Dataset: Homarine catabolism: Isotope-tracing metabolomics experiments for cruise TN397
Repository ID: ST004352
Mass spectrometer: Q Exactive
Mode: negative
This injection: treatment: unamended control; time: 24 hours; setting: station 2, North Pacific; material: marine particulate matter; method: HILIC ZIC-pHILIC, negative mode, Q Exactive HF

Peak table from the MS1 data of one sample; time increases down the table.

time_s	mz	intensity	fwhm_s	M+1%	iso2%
77	301.049	2.1e5	6	-	-
77	76.003	1.2e5	6	-	-
77	149.082	6.8e4	16	-	-
77	100.003	5.8e4	39	-	-
77	124.059	4.7e4	14	-	-
78	293.176	4.5e5	10	20	-
78	247.170	2.9e5	7	-	-
78	287.033	1.4e5	6	-	-
78	359.223	1.2e5	9	-	-
78	239.129	9.5e4	6	-	-
78	337.016	6.9e4	6	-	-
78	168.989	6.3e4	4	-	-
78	218.105	4.9e4	9	-	-
79	291.197	1.9e5	8	26	-
79	227.202	1.4e5	13	-	-
79	139.050	8.1e4	15	-	-
79	325.203	6.9e4	26	-	-
79	249.178	6.6e4	13	-	-
79	241.145	6.4e4	11	-	-
79	196.063	6.3e4	5	-	-
79	115.029	6.3e4	22	-	-
79	353.010	5.8e4	5	-	-
79	68.024	5.8e4	7	-	-
79	249.185	5.5e4	14	-	-
79	197.154	5.0e4	7	-	-
80	199.170	5.1e5	8	12	-
80	289.181	3.4e5	9	22	-
80	237.036	2.4e5	5	-	-
80	273.003	1.4e5	5	-	-
80	309.171	1.3e5	6	-	-
80	221.155	1.1e5	10	-	-
80	251.051	1.0e5	6	-	-
80	297.171	9.8e4	8	-	-
80	317.213	8.5e4	12	-	-
80	269.213	7.8e4	6	-	-
80	121.059	7.0e4	70	-	-
80	331.192	6.9e4	17	-	-
81	185.154	1.4e5	8	-	-
81	305.176	9.9e4	11	-	-
81	225.186	7.4e4	10	-	-
81	203.013	7.2e4	5	-	-
81	337.239	6.2e4	10	-	-
81	323.223	5.1e4	15	-	-
82	401.088	9.4e4	8	-	-
82	139.017	7.8e4	4	-	-
82	117.045	7.8e4	38	-	-
82	114.935	7.5e4	14	-	-
82	215.165	6.4e4	16	-	-
82	119.010	6.0e4	4	-	-
82	146.055	5.8e4	12	-	-
82	82.960	5.6e4	18	-	-
82	347.187	5.1e4	15	-	-
82	315.161	4.7e4	11	-	-
82	179.071	1.4e5	5	-	-
82	349.203	7.8e4	8	-	-
82	240.067	6.5e4	4	-	-
83	162.982	3.7e5	5	-	-
83	61.001	3.2e5	5	-	-
83	333.208	2.4e5	11	25	-
83	263.166	1.7e5	8	-	-
83	377.234	1.6e5	8	-	-
83	118.992	1.1e5	5	-	-
83	309.208	9.3e4	12	-	-
83	85.040	7.1e4	14	-	-
83	307.192	6.9e4	13	-	-
83	213.150	5.9e4	7	-	-
83	473.283	5.6e4	17	-	-
83	112.014	5.1e4	42	-	-
83	253.145	4.9e4	5	-	-
83	141.066	4.7e4	16	-	-
83	329.176	4.7e4	16	-	-
84	173.118	2.2e5	6	-	-
84	187.134	8.5e4	11	-	-
84	167.107	6.7e4	7	-	-
84	96.044	6.3e4	21	-	-
84	131.044	4.7e4	12	-	-
85	117.020	9.9e4	19	-	-
85	288.998	9.6e4	6	-	-
85	187.073	8.4e4	16	-	-
85	126.030	5.6e4	21	-	-
85	207.030	5.6e4	6	-	-
86	211.134	4.5e4	9	-	-
87	177.092	2.0e5	7	-	-
87	313.145	1.2e5	10	-	-
87	351.218	1.2e5	10	-	-
87	173.005	7.5e4	4	-	-
87	165.091	7.0e4	9	-	-
87	199.134	5.9e4	11	-	-
87	155.107	5.8e4	6	-	-
88	199.098	7.3e4	8	-	-
89	225.007	1.9e5	7	-	-
90	319.140	4.1e5	7	14	-
90	183.102	1.8e5	7	-	-
90	277.156	1.5e5	7	-	-
90	208.990	1.4e5	6	-	-
90	213.074	1.1e5	7	-	-
90	159.102	9.8e4	7	-	-
90	185.118	7.9e4	9	-	-
90	215.010	5.6e4	36	-	-
91	179.034	1.6e5	6	-	-
91	173.023	1.3e5	9	-	-
91	214.080	1.0e5	43	-	-
91	61.027	1.0e5	29	-	-
91	311.187	9.7e4	12	-	-
92	243.172	3.1e5	8	-	-
92	141.091	9.2e4	7	-	-
92	93.019	8.5e4	5	-	-
92	147.030	8.0e4	24	-	-
92	204.089	7.4e4	29	-	-
92	196.062	7.3e4	12	-	-
92	164.046	7.2e4	27	-	-
92	139.112	6.7e4	6	-	-
92	201.089	6.0e4	17	-	-
92	218.105	5.5e4	6	-	-
92	242.105	4.7e4	6	-	-
93	375.166	1.2e5	8	-	-
93	214.081	9.8e4	7	-	-
93	163.076	8.6e4	18	-	-
93	187.073	7.8e4	5	-	-
93	169.051	4.7e4	29	-	-
94	122.035	3.8e5	24	-	-
94	201.149	1.4e5	6	-	-
94	165.078	1.4e5	8	-	-
94	165.019	1.3e5	7	-	-
94	213.089	1.2e5	32	-	-
94	137.046	1.0e5	27	-	-
94	151.062	9.7e4	8	-	-
94	80.024	9.6e4	6	-	-
94	143.035	8.6e4	5	-	-
94	146.046	7.4e4	8	-	-
94	216.966	6.2e4	5	-	-
94	170.047	4.7e4	14	-	-
94	159.007	2.0e5	6	-	-
94	214.969	1.9e5	5	-	-
94	104.024	1.4e5	9	-	-
94	68.024	6.8e4	12	-	-
94	179.057	6.0e4	8	-	-
94	101.035	5.0e4	9	-	-
94	289.145	4.9e4	6	-	-
95	67.029	2.3e5	16	-	-
95	242.176	1.5e5	7	-	-
95	151.039	1.1e5	8	-	-
95	157.010	9.8e4	4	-	-
95	139.076	6.3e4	6	-	-
95	211.073	5.3e4	5	-	-
96	197.082	3.2e5	6	-	-
96	261.128	1.5e5	7	-	-
96	173.118	9.9e4	5	-	-
96	263.140	8.4e4	8	-	-
96	329.125	7.4e4	9	-	-
96	143.071	4.4e4	10	-	-
98	171.102	1.9e5	14	-	-
98	165.040	1.4e5	8	-	-
98	145.086	1.2e5	7	-	-
98	323.187	8.4e4	19	-	-
98	61.037	7.9e4	10	-	-
98	248.767	5.7e4	20	-	-
98	127.076	5.6e4	16	-	-
98	137.071	5.0e4	28	-	-
98	157.011	4.4e4	5	-	-
99	207.012	3.7e5	6	-	-
99	229.156	3.6e5	7	12	-
99	300.182	2.8e5	8	-	-
99	227.092	1.8e5	11	-	-
99	238.128	5.3e4	85	-	-
99	158.911	5.0e4	5	-	-
100	112.985	1.9e5	6	-	-
100	300.193	8.0e4	15	-	-
101	155.071	5.8e4	6	-	-
102	89.042	8.3e4	6	-	-
102	249.178	5.3e4	10	-	-
103	87.044	5.2e5	42	-	-
103	93.020	6.6e4	8	-	-
103	193.050	4.6e4	6	-	-
104	61.017	4.8e5	14	-	-
104	153.091	6.4e4	24	-	-
104	115.006	4.9e4	12	-	-
104	96.044	4.7e4	5	-	-
105	255.088	3.4e5	6	-	-
105	61.027	9.1e4	23	-	-
105	187.133	5.5e4	7	-	-
105	465.198	5.5e4	12	-	-
105	379.116	5.0e4	9	-	-
105	375.130	4.8e4	8	-	-
106	96.969	3.9e5	21	-	-
106	224.985	2.5e5	5	-	-
106	199.007	7.9e4	4	-	-
106	147.084	6.9e4	7	-	-
106	152.035	6.5e4	14	-	-
106	311.169	5.2e4	14	-	-
106	361.115	4.6e4	10	-	-
106	137.024	2.8e5	6	-	-
106	129.055	2.8e5	12	-	-
106	211.097	8.1e4	10	-	-
106	119.049	7.9e4	11	-	-
106	287.129	5.3e4	7	-	-
107	61.036	1.2e5	28	-	-
107	247.112	6.0e4	9	-	-
107	180.033	5.3e4	5	-	-
108	179.034	1.1e5	9	-	-
